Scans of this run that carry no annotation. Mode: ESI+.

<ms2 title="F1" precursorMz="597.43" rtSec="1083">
<ms2>
  <peak productMz="597.4311" y="999"/>
  <peak productMz="595.4160" y="14"/>
  <peak productMz="437.3939" y="8"/>
  <peak productMz="173.0776" y="6"/>
  <peak productMz="92.0397" y="6"/>
</ms2>
</ms2>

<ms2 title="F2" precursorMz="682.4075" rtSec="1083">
<ms2>
  <peak productMz="597.4310" y="999"/>
  <peak productMz="598.4345" y="344"/>
  <peak productMz="599.4459" y="308"/>
  <peak productMz="115.0866" y="45"/>
  <peak productMz="107.9668" y="37"/>
  <peak productMz="343.2203" y="36"/>
</ms2>
</ms2>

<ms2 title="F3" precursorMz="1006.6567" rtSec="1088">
<ms2>
  <peak productMz="635.2465" y="999"/>
  <peak productMz="487.1937" y="903"/>
  <peak productMz="415.1731" y="747"/>
  <peak productMz="321.1318" y="550"/>
  <peak productMz="377.1941" y="546"/>
  <peak productMz="543.2563" y="395"/>
  <peak productMz="599.3185" y="384"/>
  <peak productMz="653.2555" y="370"/>
  <peak productMz="471.2362" y="360"/>
  <peak productMz="691.3062" y="344"/>
  <peak productMz="525.2465" y="343"/>
  <peak productMz="469.1834" y="342"/>
  <peak productMz="581.3096" y="335"/>
  <peak productMz="527.2979" y="296"/>
</ms2>
</ms2>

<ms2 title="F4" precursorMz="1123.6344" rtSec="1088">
<ms2>
  <peak productMz="1123.6338" y="999"/>
  <peak productMz="845.4084" y="115"/>
  <peak productMz="843.3965" y="84"/>
  <peak productMz="362.9002" y="50"/>
  <peak productMz="597.4286" y="48"/>
  <peak productMz="277.9194" y="42"/>
  <peak productMz="846.4167" y="40"/>
  <peak productMz="599.4461" y="38"/>
  <peak productMz="377.0602" y="31"/>
  <peak productMz="844.4020" y="26"/>
  <peak productMz="107.9672" y="25"/>
  <peak productMz="462.0386" y="24"/>
  <peak productMz="598.4363" y="21"/>
  <peak productMz="92.0393" y="15"/>
</ms2>
</ms2>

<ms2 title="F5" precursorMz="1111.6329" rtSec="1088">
<ms2>
  <peak productMz="1111.6342" y="999"/>
  <peak productMz="833.4101" y="141"/>
  <peak productMz="834.4155" y="53"/>
  <peak productMz="857.4103" y="50"/>
  <peak productMz="858.4141" y="20"/>
  <peak productMz="773.5126" y="13"/>
  <peak productMz="597.4344" y="8"/>
  <peak productMz="831.4024" y="7"/>
  <peak productMz="599.4502" y="7"/>
  <peak productMz="523.1633" y="6"/>
  <peak productMz="774.5193" y="6"/>
</ms2>
</ms2>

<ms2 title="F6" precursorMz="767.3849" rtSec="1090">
<ms2>
  <peak productMz="597.4310" y="999"/>
  <peak productMz="598.4345" y="420"/>
  <peak productMz="577.5166" y="177"/>
  <peak productMz="599.4442" y="159"/>
  <peak productMz="578.5198" y="88"/>
  <peak productMz="765.5304" y="34"/>
</ms2>
</ms2>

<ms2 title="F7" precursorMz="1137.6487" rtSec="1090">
<ms2>
  <peak productMz="1137.6498" y="999"/>
  <peak productMz="859.4237" y="114"/>
  <peak productMz="857.4086" y="93"/>
  <peak productMz="860.4289" y="44"/>
  <peak productMz="597.4303" y="41"/>
  <peak productMz="858.4167" y="30"/>
  <peak productMz="629.2685" y="23"/>
  <peak productMz="362.8976" y="17"/>
  <peak productMz="107.9666" y="14"/>
  <peak productMz="92.0459" y="10"/>
  <peak productMz="599.4487" y="10"/>
  <peak productMz="523.1630" y="9"/>
  <peak productMz="1135.6376" y="9"/>
  <peak productMz="799.5323" y="8"/>
</ms2>
</ms2>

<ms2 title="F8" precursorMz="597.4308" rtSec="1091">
<ms2>
  <peak productMz="597.4308" y="999"/>
  <peak productMz="595.4144" y="10"/>
  <peak productMz="507.4019" y="8"/>
</ms2>
</ms2>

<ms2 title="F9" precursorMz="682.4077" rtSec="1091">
<ms2>
  <peak productMz="597.4312" y="999"/>
  <peak productMz="598.4348" y="388"/>
  <peak productMz="599.4443" y="133"/>
</ms2>
</ms2>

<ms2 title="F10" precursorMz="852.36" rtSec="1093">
<ms2>
  <peak productMz="597.4309" y="999"/>
  <peak productMz="598.4339" y="391"/>
  <peak productMz="599.4451" y="157"/>
</ms2>
</ms2>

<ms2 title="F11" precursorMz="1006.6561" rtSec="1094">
<ms2>
  <peak productMz="487.1937" y="999"/>
  <peak productMz="635.2451" y="976"/>
  <peak productMz="415.1727" y="808"/>
  <peak productMz="377.1941" y="614"/>
  <peak productMz="543.2560" y="514"/>
  <peak productMz="469.1832" y="496"/>
  <peak productMz="321.1312" y="470"/>
  <peak productMz="471.2359" y="450"/>
  <peak productMz="525.2461" y="394"/>
  <peak productMz="599.3178" y="394"/>
  <peak productMz="653.2560" y="386"/>
  <peak productMz="691.3076" y="385"/>
  <peak productMz="636.2498" y="354"/>
  <peak productMz="527.2990" y="338"/>
</ms2>
</ms2>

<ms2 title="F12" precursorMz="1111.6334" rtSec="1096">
<ms2>
  <peak productMz="1111.6335" y="999"/>
  <peak productMz="833.4092" y="138"/>
  <peak productMz="857.4083" y="59"/>
  <peak productMz="834.4122" y="54"/>
  <peak productMz="858.4160" y="23"/>
  <peak productMz="1109.6176" y="14"/>
  <peak productMz="773.5157" y="11"/>
  <peak productMz="774.5194" y="10"/>
  <peak productMz="597.4332" y="9"/>
  <peak productMz="831.3908" y="7"/>
  <peak productMz="92.0458" y="5"/>
</ms2>
</ms2>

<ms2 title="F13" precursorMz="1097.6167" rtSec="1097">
<ms2>
  <peak productMz="1097.6161" y="999"/>
  <peak productMz="1095.6028" y="428"/>
  <peak productMz="819.3926" y="118"/>
  <peak productMz="817.3817" y="87"/>
  <peak productMz="1011.6097" y="77"/>
  <peak productMz="843.3931" y="69"/>
  <peak productMz="1012.6188" y="60"/>
  <peak productMz="818.3847" y="54"/>
  <peak productMz="844.3941" y="42"/>
  <peak productMz="820.3964" y="33"/>
  <peak productMz="597.4338" y="19"/>
  <peak productMz="1013.6210" y="19"/>
  <peak productMz="92.0392" y="17"/>
  <peak productMz="935.5704" y="15"/>
</ms2>
</ms2>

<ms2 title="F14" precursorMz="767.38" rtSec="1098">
<ms2>
  <peak productMz="597.4312" y="999"/>
  <peak productMz="598.4349" y="391"/>
  <peak productMz="599.4452" y="184"/>
  <peak productMz="577.5169" y="180"/>
  <peak productMz="578.5198" y="87"/>
  <peak productMz="107.9669" y="40"/>
  <peak productMz="115.0865" y="32"/>
</ms2>
</ms2>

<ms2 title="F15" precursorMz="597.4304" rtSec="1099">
<ms2>
  <peak productMz="597.4311" y="999"/>
  <peak productMz="595.4118" y="16"/>
  <peak productMz="437.3945" y="5"/>
</ms2>
</ms2>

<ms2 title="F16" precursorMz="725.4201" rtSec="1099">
<ms2>
  <peak productMz="417.2228" y="999"/>
  <peak productMz="725.4192" y="575"/>
  <peak productMz="418.2264" y="215"/>
  <peak productMz="142.0596" y="189"/>
  <peak productMz="434.2263" y="168"/>
  <peak productMz="491.2602" y="104"/>
  <peak productMz="111.0416" y="93"/>
  <peak productMz="435.2355" y="67"/>
  <peak productMz="159.0625" y="61"/>
  <peak productMz="157.0468" y="55"/>
  <peak productMz="669.3543" y="44"/>
  <peak productMz="416.2146" y="42"/>
  <peak productMz="107.9668" y="41"/>
  <peak productMz="685.4349" y="37"/>
</ms2>
</ms2>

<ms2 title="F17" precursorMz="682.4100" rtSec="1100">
<ms2>
  <peak productMz="597.4310" y="999"/>
  <peak productMz="598.4343" y="387"/>
  <peak productMz="599.4452" y="219"/>
  <peak productMz="115.0865" y="42"/>
</ms2>
</ms2>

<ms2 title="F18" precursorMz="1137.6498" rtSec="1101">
<ms2>
  <peak productMz="1137.6497" y="999"/>
  <peak productMz="859.4252" y="118"/>
  <peak productMz="857.4098" y="85"/>
  <peak productMz="629.2682" y="80"/>
  <peak productMz="860.4253" y="46"/>
  <peak productMz="858.4158" y="34"/>
  <peak productMz="799.5344" y="18"/>
  <peak productMz="630.2759" y="17"/>
  <peak productMz="597.4365" y="15"/>
  <peak productMz="277.9222" y="15"/>
  <peak productMz="599.4536" y="13"/>
  <peak productMz="92.0394" y="10"/>
  <peak productMz="523.1584" y="7"/>
  <peak productMz="311.2564" y="6"/>
</ms2>
</ms2>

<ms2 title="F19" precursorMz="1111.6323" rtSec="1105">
<ms2>
  <peak productMz="1111.6339" y="999"/>
  <peak productMz="833.4095" y="140"/>
  <peak productMz="857.4119" y="52"/>
  <peak productMz="834.4118" y="51"/>
  <peak productMz="1109.6150" y="39"/>
  <peak productMz="858.4080" y="23"/>
  <peak productMz="773.5142" y="18"/>
  <peak productMz="831.3937" y="12"/>
  <peak productMz="523.1644" y="8"/>
  <peak productMz="832.3990" y="8"/>
  <peak productMz="629.2727" y="7"/>
  <peak productMz="607.2904" y="7"/>
</ms2>
</ms2>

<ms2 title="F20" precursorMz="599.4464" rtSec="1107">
<ms2>
  <peak productMz="599.4467" y="999"/>
  <peak productMz="597.4310" y="158"/>
  <peak productMz="109.1012" y="33"/>
  <peak productMz="107.9669" y="26"/>
  <peak productMz="145.1010" y="5"/>
</ms2>
</ms2>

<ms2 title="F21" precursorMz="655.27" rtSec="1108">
<ms2>
  <peak productMz="622.2762" y="999"/>
  <peak productMz="623.2795" y="479"/>
  <peak productMz="535.2302" y="145"/>
  <peak productMz="595.2515" y="141"/>
  <peak productMz="563.2648" y="115"/>
  <peak productMz="107.9668" y="114"/>
  <peak productMz="581.2381" y="112"/>
  <peak productMz="562.2551" y="100"/>
  <peak productMz="594.2827" y="95"/>
  <peak productMz="536.2361" y="85"/>
  <peak productMz="575.2653" y="68"/>
  <peak productMz="655.2768" y="67"/>
  <peak productMz="635.2835" y="66"/>
  <peak productMz="579.2582" y="63"/>
</ms2>
</ms2>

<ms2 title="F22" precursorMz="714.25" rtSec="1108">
<ms2>
  <peak productMz="629.2709" y="999"/>
  <peak productMz="630.2742" y="460"/>
  <peak productMz="107.9670" y="43"/>
  <peak productMz="89.0600" y="36"/>
  <peak productMz="631.2747" y="35"/>
  <peak productMz="133.0856" y="31"/>
</ms2>
</ms2>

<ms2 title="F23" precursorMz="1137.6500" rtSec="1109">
<ms2>
  <peak productMz="1137.6500" y="999"/>
  <peak productMz="629.2708" y="212"/>
  <peak productMz="859.4257" y="117"/>
  <peak productMz="857.4092" y="93"/>
  <peak productMz="860.4288" y="52"/>
  <peak productMz="630.2728" y="39"/>
  <peak productMz="858.4119" y="35"/>
  <peak productMz="799.5319" y="22"/>
  <peak productMz="607.2904" y="22"/>
  <peak productMz="362.8985" y="21"/>
  <peak productMz="277.9223" y="18"/>
  <peak productMz="1135.6414" y="7"/>
  <peak productMz="447.8767" y="7"/>
  <peak productMz="107.9668" y="6"/>
</ms2>
</ms2>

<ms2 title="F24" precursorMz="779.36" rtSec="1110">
<ms2>
  <peak productMz="173.0778" y="999"/>
  <peak productMz="629.2705" y="619"/>
  <peak productMz="198.9736" y="238"/>
  <peak productMz="630.2740" y="231"/>
  <peak productMz="591.5322" y="150"/>
  <peak productMz="589.5175" y="78"/>
  <peak productMz="174.0812" y="51"/>
  <peak productMz="259.1682" y="45"/>
  <peak productMz="590.5197" y="40"/>
</ms2>
</ms2>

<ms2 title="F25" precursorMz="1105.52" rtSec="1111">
<ms2>
  <peak productMz="935.5663" y="999"/>
  <peak productMz="936.5695" y="613"/>
  <peak productMz="311.2567" y="437"/>
  <peak productMz="335.2565" y="368"/>
  <peak productMz="629.2711" y="253"/>
  <peak productMz="571.4697" y="151"/>
  <peak productMz="261.2202" y="132"/>
  <peak productMz="309.2408" y="111"/>
  <peak productMz="630.2746" y="107"/>
  <peak productMz="145.0491" y="94"/>
  <peak productMz="937.5709" y="83"/>
  <peak productMz="97.0285" y="69"/>
  <peak productMz="159.0645" y="66"/>
  <peak productMz="127.0386" y="59"/>
</ms2>
</ms2>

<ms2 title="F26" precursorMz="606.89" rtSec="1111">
<ms2>
  <peak productMz="547.2683" y="999"/>
  <peak productMz="548.2702" y="375"/>
</ms2>
</ms2>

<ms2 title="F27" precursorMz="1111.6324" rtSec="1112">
<ms2>
  <peak productMz="1111.6333" y="999"/>
  <peak productMz="833.4097" y="143"/>
  <peak productMz="1109.6189" y="105"/>
  <peak productMz="857.4103" y="58"/>
  <peak productMz="834.4111" y="47"/>
  <peak productMz="831.3925" y="29"/>
  <peak productMz="629.2705" y="28"/>
  <peak productMz="858.4121" y="26"/>
  <peak productMz="832.3943" y="18"/>
  <peak productMz="607.2877" y="16"/>
  <peak productMz="773.5145" y="15"/>
  <peak productMz="630.2759" y="12"/>
  <peak productMz="523.1636" y="8"/>
  <peak productMz="774.5226" y="7"/>
</ms2>
</ms2>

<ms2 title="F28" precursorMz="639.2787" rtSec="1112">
<ms2>
  <peak productMz="606.2816" y="999"/>
  <peak productMz="607.2716" y="610"/>
  <peak productMz="639.2787" y="450"/>
  <peak productMz="611.2842" y="408"/>
  <peak productMz="579.2567" y="335"/>
  <peak productMz="561.2473" y="264"/>
  <peak productMz="608.2543" y="212"/>
  <peak productMz="612.2877" y="180"/>
  <peak productMz="621.2679" y="160"/>
  <peak productMz="580.2607" y="154"/>
  <peak productMz="551.2665" y="154"/>
  <peak productMz="622.2715" y="127"/>
  <peak productMz="597.2671" y="112"/>
  <peak productMz="562.2490" y="105"/>
</ms2>
</ms2>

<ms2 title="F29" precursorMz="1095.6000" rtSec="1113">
<ms2>
  <peak productMz="1095.6027" y="999"/>
  <peak productMz="817.3794" y="140"/>
  <peak productMz="818.3820" y="64"/>
  <peak productMz="843.3948" y="62"/>
  <peak productMz="629.2706" y="50"/>
  <peak productMz="607.2878" y="38"/>
  <peak productMz="819.3875" y="28"/>
  <peak productMz="311.2565" y="27"/>
  <peak productMz="312.2595" y="24"/>
  <peak productMz="844.3990" y="20"/>
  <peak productMz="933.5520" y="18"/>
  <peak productMz="630.2739" y="16"/>
  <peak productMz="335.2566" y="14"/>
  <peak productMz="145.0491" y="14"/>
</ms2>
</ms2>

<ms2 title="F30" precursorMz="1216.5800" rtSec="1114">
<ms2>
  <peak productMz="608.2920" y="999"/>
  <peak productMz="607.2887" y="775"/>
  <peak productMz="609.2945" y="350"/>
  <peak productMz="610.2975" y="61"/>
  <peak productMz="548.2712" y="41"/>
</ms2>
</ms2>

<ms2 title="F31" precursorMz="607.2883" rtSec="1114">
<ms2>
  <peak productMz="607.2887" y="999"/>
  <peak productMz="547.2686" y="113"/>
  <peak productMz="548.2714" y="36"/>
  <peak productMz="575.2631" y="10"/>
</ms2>
</ms2>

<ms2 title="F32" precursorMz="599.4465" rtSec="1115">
<ms2>
  <peak productMz="599.4466" y="999"/>
  <peak productMz="597.4312" y="132"/>
  <peak productMz="109.1012" y="34"/>
  <peak productMz="107.9669" y="28"/>
  <peak productMz="277.9213" y="6"/>
  <peak productMz="260.9322" y="6"/>
  <peak productMz="119.0855" y="5"/>
  <peak productMz="173.0782" y="5"/>
</ms2>
</ms2>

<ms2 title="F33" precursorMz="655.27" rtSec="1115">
<ms2>
  <peak productMz="622.2759" y="999"/>
  <peak productMz="623.2791" y="478"/>
  <peak productMz="535.2305" y="167"/>
  <peak productMz="595.2527" y="141"/>
  <peak productMz="563.2634" y="126"/>
  <peak productMz="581.2366" y="122"/>
  <peak productMz="562.2551" y="93"/>
  <peak productMz="594.2842" y="85"/>
  <peak productMz="536.2369" y="74"/>
  <peak productMz="655.2736" y="62"/>
  <peak productMz="596.2554" y="62"/>
  <peak productMz="637.2639" y="59"/>
  <peak productMz="475.2112" y="56"/>
  <peak productMz="107.9668" y="54"/>
</ms2>
</ms2>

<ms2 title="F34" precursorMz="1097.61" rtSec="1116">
<ms2>
  <peak productMz="1097.6165" y="999"/>
  <peak productMz="1095.6018" y="419"/>
  <peak productMz="819.3932" y="105"/>
  <peak productMz="607.2892" y="73"/>
  <peak productMz="817.3784" y="70"/>
  <peak productMz="629.2710" y="66"/>
  <peak productMz="843.3939" y="65"/>
  <peak productMz="818.3834" y="49"/>
  <peak productMz="820.3979" y="41"/>
  <peak productMz="844.3983" y="28"/>
  <peak productMz="608.2927" y="26"/>
  <peak productMz="630.2746" y="22"/>
  <peak productMz="935.5620" y="19"/>
  <peak productMz="92.0391" y="16"/>
</ms2>
</ms2>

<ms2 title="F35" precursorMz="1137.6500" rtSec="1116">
<ms2>
  <peak productMz="1137.6489" y="999"/>
  <peak productMz="629.2703" y="393"/>
  <peak productMz="859.4261" y="120"/>
  <peak productMz="630.2738" y="101"/>
  <peak productMz="857.4082" y="84"/>
  <peak productMz="860.4263" y="42"/>
  <peak productMz="607.2877" y="34"/>
  <peak productMz="858.4153" y="33"/>
  <peak productMz="608.2936" y="22"/>
  <peak productMz="935.5659" y="21"/>
  <peak productMz="277.9212" y="20"/>
  <peak productMz="631.2747" y="19"/>
  <peak productMz="799.5309" y="15"/>
</ms2>
</ms2>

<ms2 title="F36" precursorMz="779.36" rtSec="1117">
<ms2>
  <peak productMz="173.0778" y="999"/>
  <peak productMz="629.2706" y="609"/>
  <peak productMz="630.2736" y="239"/>
  <peak productMz="198.9736" y="120"/>
  <peak productMz="591.5320" y="82"/>
  <peak productMz="174.0813" y="56"/>
  <peak productMz="589.5167" y="38"/>
</ms2>
</ms2>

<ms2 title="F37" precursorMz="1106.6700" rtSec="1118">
<ms2>
  <peak productMz="935.5660" y="999"/>
  <peak productMz="936.5694" y="715"/>
  <peak productMz="311.2564" y="378"/>
  <peak productMz="335.2564" y="339"/>
  <peak productMz="629.2704" y="289"/>
  <peak productMz="937.5718" y="252"/>
  <peak productMz="571.4697" y="131"/>
  <peak productMz="261.2200" y="128"/>
  <peak productMz="630.2744" y="113"/>
  <peak productMz="145.0490" y="80"/>
  <peak productMz="309.2406" y="74"/>
  <peak productMz="336.2601" y="71"/>
  <peak productMz="312.2600" y="68"/>
  <peak productMz="97.0285" y="63"/>
</ms2>
</ms2>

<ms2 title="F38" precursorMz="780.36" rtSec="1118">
<ms2>
  <peak productMz="173.0778" y="999"/>
  <peak productMz="629.2706" y="575"/>
  <peak productMz="630.2735" y="288"/>
  <peak productMz="198.9735" y="132"/>
  <peak productMz="591.5314" y="100"/>
  <peak productMz="174.0813" y="80"/>
  <peak productMz="631.2769" y="71"/>
  <peak productMz="592.5363" y="40"/>
  <peak productMz="589.5176" y="31"/>
</ms2>
</ms2>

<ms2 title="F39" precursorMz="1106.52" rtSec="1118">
<ms2>
  <peak productMz="935.5659" y="999"/>
  <peak productMz="936.5694" y="705"/>
  <peak productMz="311.2567" y="366"/>
  <peak productMz="335.2566" y="294"/>
  <peak productMz="629.2705" y="254"/>
  <peak productMz="937.5729" y="244"/>
  <peak productMz="571.4697" y="118"/>
  <peak productMz="261.2200" y="109"/>
  <peak productMz="630.2741" y="106"/>
  <peak productMz="309.2406" y="84"/>
  <peak productMz="145.0491" y="71"/>
  <peak productMz="97.0286" y="57"/>
  <peak productMz="127.0386" y="55"/>
  <peak productMz="312.2600" y="55"/>
</ms2>
</ms2>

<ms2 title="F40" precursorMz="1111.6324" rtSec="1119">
<ms2>
  <peak productMz="1111.6326" y="999"/>
  <peak productMz="1109.6177" y="162"/>
  <peak productMz="833.4090" y="123"/>
  <peak productMz="857.4100" y="66"/>
  <peak productMz="834.4122" y="46"/>
  <peak productMz="831.3951" y="39"/>
  <peak productMz="858.4164" y="30"/>
  <peak productMz="832.3987" y="30"/>
  <peak productMz="629.2708" y="21"/>
  <peak productMz="607.2932" y="16"/>
  <peak productMz="630.2748" y="13"/>
  <peak productMz="773.5155" y="11"/>
  <peak productMz="523.1629" y="7"/>
  <peak productMz="608.2963" y="7"/>
</ms2>
</ms2>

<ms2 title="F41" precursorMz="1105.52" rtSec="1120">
<ms2>
  <peak productMz="935.5659" y="999"/>
  <peak productMz="936.5690" y="600"/>
  <peak productMz="335.2564" y="184"/>
  <peak productMz="311.2564" y="180"/>
  <peak productMz="629.2703" y="145"/>
  <peak productMz="309.2410" y="76"/>
  <peak productMz="937.5720" y="70"/>
  <peak productMz="571.4700" y="65"/>
  <peak productMz="261.2200" y="65"/>
  <peak productMz="630.2737" y="58"/>
  <peak productMz="657.3427" y="56"/>
  <peak productMz="145.0489" y="48"/>
  <peak productMz="127.0386" y="32"/>
  <peak productMz="97.0284" y="31"/>
</ms2>
</ms2>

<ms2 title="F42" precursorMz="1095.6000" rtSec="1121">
<ms2>
  <peak productMz="1095.6023" y="999"/>
  <peak productMz="817.3785" y="133"/>
  <peak productMz="843.3967" y="64"/>
  <peak productMz="818.3861" y="44"/>
  <peak productMz="629.2706" y="32"/>
  <peak productMz="311.2574" y="29"/>
  <peak productMz="607.2919" y="29"/>
  <peak productMz="819.3884" y="25"/>
  <peak productMz="935.5666" y="25"/>
  <peak productMz="335.2573" y="23"/>
  <peak productMz="92.0395" y="18"/>
  <peak productMz="844.3983" y="17"/>
  <peak productMz="933.5482" y="16"/>
  <peak productMz="261.2207" y="16"/>
</ms2>
</ms2>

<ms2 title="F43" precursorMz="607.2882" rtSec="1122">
<ms2>
  <peak productMz="607.2886" y="999"/>
  <peak productMz="547.2681" y="119"/>
  <peak productMz="548.2721" y="40"/>
  <peak productMz="92.0465" y="10"/>
  <peak productMz="575.2581" y="5"/>
</ms2>
</ms2>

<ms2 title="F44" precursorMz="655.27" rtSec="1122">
<ms2>
  <peak productMz="622.2755" y="999"/>
  <peak productMz="623.2792" y="516"/>
  <peak productMz="595.2522" y="166"/>
  <peak productMz="535.2320" y="162"/>
  <peak productMz="107.9668" y="157"/>
  <peak productMz="581.2353" y="143"/>
  <peak productMz="653.3816" y="140"/>
  <peak productMz="563.2624" y="131"/>
  <peak productMz="594.2814" y="118"/>
  <peak productMz="562.2571" y="92"/>
  <peak productMz="536.2372" y="87"/>
  <peak productMz="582.2354" y="85"/>
  <peak productMz="655.2680" y="84"/>
  <peak productMz="501.3521" y="82"/>
</ms2>
</ms2>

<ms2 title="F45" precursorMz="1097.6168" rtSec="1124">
<ms2>
  <peak productMz="1097.6161" y="999"/>
  <peak productMz="1095.6029" y="408"/>
  <peak productMz="819.3939" y="98"/>
  <peak productMz="817.3786" y="76"/>
  <peak productMz="843.3947" y="60"/>
  <peak productMz="820.4009" y="37"/>
  <peak productMz="818.3848" y="36"/>
  <peak productMz="844.4002" y="36"/>
  <peak productMz="607.2887" y="32"/>
  <peak productMz="629.2736" y="24"/>
  <peak productMz="935.5579" y="24"/>
  <peak productMz="936.5602" y="17"/>
  <peak productMz="845.4117" y="15"/>
</ms2>
</ms2>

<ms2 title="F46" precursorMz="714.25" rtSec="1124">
<ms2>
  <peak productMz="629.2702" y="999"/>
  <peak productMz="630.2739" y="400"/>
  <peak productMz="89.0600" y="85"/>
  <peak productMz="107.9668" y="83"/>
  <peak productMz="403.1103" y="77"/>
  <peak productMz="133.0854" y="77"/>
  <peak productMz="71.0860" y="45"/>
  <peak productMz="85.1015" y="41"/>
  <peak productMz="712.5708" y="37"/>
  <peak productMz="195.0018" y="32"/>
</ms2>
</ms2>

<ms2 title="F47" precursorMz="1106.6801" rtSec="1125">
<ms2>
  <peak productMz="935.5662" y="999"/>
  <peak productMz="936.5695" y="693"/>
  <peak productMz="937.5721" y="280"/>
  <peak productMz="311.2568" y="199"/>
  <peak productMz="335.2563" y="189"/>
  <peak productMz="657.3425" y="67"/>
  <peak productMz="309.2410" y="64"/>
  <peak productMz="571.4702" y="57"/>
  <peak productMz="261.2201" y="56"/>
  <peak productMz="629.2720" y="56"/>
  <peak productMz="145.0490" y="45"/>
  <peak productMz="938.5735" y="40"/>
  <peak productMz="312.2600" y="39"/>
  <peak productMz="336.2600" y="38"/>
</ms2>
</ms2>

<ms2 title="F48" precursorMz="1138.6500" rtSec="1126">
<ms2>
  <peak productMz="1138.6525" y="999"/>
  <peak productMz="859.4245" y="161"/>
  <peak productMz="935.5624" y="114"/>
  <peak productMz="629.2725" y="112"/>
  <peak productMz="857.4149" y="107"/>
  <peak productMz="860.4283" y="76"/>
  <peak productMz="630.2693" y="52"/>
  <peak productMz="858.4147" y="51"/>
  <peak productMz="936.5676" y="36"/>
  <peak productMz="277.9211" y="30"/>
  <peak productMz="799.5253" y="29"/>
  <peak productMz="861.4307" y="27"/>
  <peak productMz="107.9669" y="26"/>
  <peak productMz="362.8966" y="19"/>
</ms2>
</ms2>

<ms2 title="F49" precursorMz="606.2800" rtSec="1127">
<ms2>
  <peak productMz="547.2680" y="999"/>
  <peak productMz="606.2795" y="216"/>
  <peak productMz="548.2712" y="130"/>
  <peak productMz="575.2612" y="75"/>
  <peak productMz="459.2144" y="44"/>
</ms2>
</ms2>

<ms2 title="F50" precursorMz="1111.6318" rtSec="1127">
<ms2>
  <peak productMz="1111.6328" y="999"/>
  <peak productMz="1109.6183" y="245"/>
  <peak productMz="833.4101" y="131"/>
  <peak productMz="831.3935" y="49"/>
  <peak productMz="857.4124" y="46"/>
  <peak productMz="834.4131" y="45"/>
  <peak productMz="832.3983" y="37"/>
  <peak productMz="858.4118" y="31"/>
  <peak productMz="773.5131" y="16"/>
  <peak productMz="523.1637" y="10"/>
  <peak productMz="859.4194" y="9"/>
</ms2>
</ms2>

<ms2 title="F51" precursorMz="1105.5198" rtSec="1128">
<ms2>
  <peak productMz="935.5663" y="999"/>
  <peak productMz="936.5695" y="615"/>
  <peak productMz="311.2565" y="110"/>
  <peak productMz="335.2565" y="105"/>
  <peak productMz="937.5713" y="73"/>
  <peak productMz="309.2410" y="60"/>
  <peak productMz="657.3429" y="56"/>
  <peak productMz="571.4706" y="42"/>
  <peak productMz="261.2202" y="42"/>
  <peak productMz="629.2725" y="32"/>
  <peak productMz="145.0488" y="30"/>
</ms2>
</ms2>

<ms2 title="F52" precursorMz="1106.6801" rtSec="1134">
<ms2>
  <peak productMz="935.5659" y="999"/>
  <peak productMz="936.5691" y="751"/>
  <peak productMz="937.5714" y="280"/>
  <peak productMz="311.2565" y="143"/>
  <peak productMz="335.2565" y="127"/>
  <peak productMz="657.3427" y="80"/>
  <peak productMz="309.2411" y="50"/>
  <peak productMz="571.4701" y="46"/>
  <peak productMz="261.2202" y="46"/>
  <peak productMz="145.0489" y="36"/>
  <peak productMz="658.3462" y="33"/>
  <peak productMz="938.5733" y="31"/>
</ms2>
</ms2>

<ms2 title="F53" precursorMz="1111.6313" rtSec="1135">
<ms2>
  <peak productMz="1111.6328" y="999"/>
  <peak productMz="1109.6194" y="268"/>
  <peak productMz="833.4103" y="128"/>
  <peak productMz="831.3948" y="62"/>
  <peak productMz="857.4100" y="60"/>
  <peak productMz="834.4105" y="44"/>
  <peak productMz="832.3972" y="40"/>
  <peak productMz="858.4138" y="36"/>
  <peak productMz="773.5152" y="16"/>
  <peak productMz="859.4184" y="11"/>
  <peak productMz="523.1641" y="9"/>
</ms2>
</ms2>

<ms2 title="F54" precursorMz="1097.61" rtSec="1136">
<ms2>
  <peak productMz="1097.6168" y="999"/>
  <peak productMz="1095.6040" y="277"/>
  <peak productMz="819.3932" y="113"/>
  <peak productMz="817.3748" y="56"/>
  <peak productMz="843.3939" y="53"/>
  <peak productMz="818.3843" y="36"/>
  <peak productMz="820.4007" y="32"/>
  <peak productMz="844.3935" y="30"/>
  <peak productMz="935.5547" y="29"/>
  <peak productMz="936.5693" y="20"/>
  <peak productMz="773.5176" y="17"/>
  <peak productMz="845.4053" y="14"/>
</ms2>
</ms2>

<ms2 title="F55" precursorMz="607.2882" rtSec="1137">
<ms2>
  <peak productMz="607.2886" y="999"/>
  <peak productMz="547.2680" y="114"/>
  <peak productMz="548.2706" y="45"/>
  <peak productMz="605.2733" y="27"/>
</ms2>
</ms2>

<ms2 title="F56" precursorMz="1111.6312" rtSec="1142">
<ms2>
  <peak productMz="1111.6321" y="999"/>
  <peak productMz="1109.6189" y="284"/>
  <peak productMz="833.4094" y="120"/>
  <peak productMz="831.3951" y="61"/>
  <peak productMz="857.4066" y="60"/>
  <peak productMz="834.4108" y="45"/>
  <peak productMz="832.4012" y="41"/>
  <peak productMz="858.4124" y="34"/>
  <peak productMz="773.5110" y="19"/>
  <peak productMz="92.0463" y="17"/>
  <peak productMz="523.1646" y="14"/>
  <peak productMz="859.4184" y="13"/>
</ms2>
</ms2>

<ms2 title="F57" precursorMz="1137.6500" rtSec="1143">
<ms2>
  <peak productMz="1137.6495" y="999"/>
  <peak productMz="935.5649" y="134"/>
  <peak productMz="859.4264" y="127"/>
  <peak productMz="857.4121" y="83"/>
  <peak productMz="860.4345" y="45"/>
  <peak productMz="858.4182" y="25"/>
  <peak productMz="936.5740" y="21"/>
  <peak productMz="799.5320" y="11"/>
  <peak productMz="1135.6564" y="8"/>
  <peak productMz="657.3436" y="7"/>
  <peak productMz="606.2229" y="7"/>
  <peak productMz="629.2762" y="7"/>
  <peak productMz="467.2014" y="6"/>
  <peak productMz="414.1057" y="6"/>
</ms2>
</ms2>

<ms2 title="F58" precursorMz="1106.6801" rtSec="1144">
<ms2>
  <peak productMz="935.5656" y="999"/>
  <peak productMz="936.5687" y="746"/>
  <peak productMz="937.5714" y="284"/>
  <peak productMz="311.2565" y="108"/>
  <peak productMz="335.2562" y="90"/>
  <peak productMz="657.3420" y="73"/>
  <peak productMz="938.5734" y="46"/>
  <peak productMz="309.2408" y="38"/>
  <peak productMz="261.2203" y="33"/>
  <peak productMz="658.3446" y="31"/>
</ms2>
</ms2>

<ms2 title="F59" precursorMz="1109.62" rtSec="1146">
<ms2>
  <peak productMz="1109.6191" y="999"/>
  <peak productMz="937.5724" y="187"/>
  <peak productMz="831.3949" y="125"/>
  <peak productMz="938.5742" y="90"/>
  <peak productMz="857.4108" y="63"/>
  <peak productMz="832.3986" y="46"/>
  <peak productMz="311.2565" y="45"/>
  <peak productMz="833.4158" y="32"/>
  <peak productMz="335.2553" y="31"/>
  <peak productMz="312.2604" y="30"/>
  <peak productMz="936.5682" y="29"/>
  <peak productMz="939.5769" y="29"/>
  <peak productMz="935.5612" y="23"/>
  <peak productMz="336.2581" y="20"/>
</ms2>
</ms2>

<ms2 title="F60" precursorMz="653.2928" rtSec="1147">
<ms2>
  <peak productMz="635.2838" y="999"/>
  <peak productMz="653.2930" y="671"/>
  <peak productMz="636.2869" y="452"/>
  <peak productMz="327.1950" y="338"/>
  <peak productMz="397.2729" y="272"/>
  <peak productMz="603.2577" y="255"/>
  <peak productMz="575.2627" y="233"/>
  <peak productMz="651.4966" y="137"/>
  <peak productMz="398.2751" y="111"/>
  <peak productMz="604.2602" y="109"/>
  <peak productMz="328.1981" y="102"/>
  <peak productMz="576.2663" y="98"/>
  <peak productMz="560.2394" y="72"/>
  <peak productMz="107.9669" y="72"/>
</ms2>
</ms2>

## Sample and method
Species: Nostoc punctiforme
Acquired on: Q Exactive
Preparation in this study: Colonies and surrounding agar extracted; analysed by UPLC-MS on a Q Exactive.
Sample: extract: agar surrounding colonies; genotype: pks2 knockout; strain: ATCC 29133 (PCC 73102)
Dataset: Nostoc punctiforme ATCC 29133
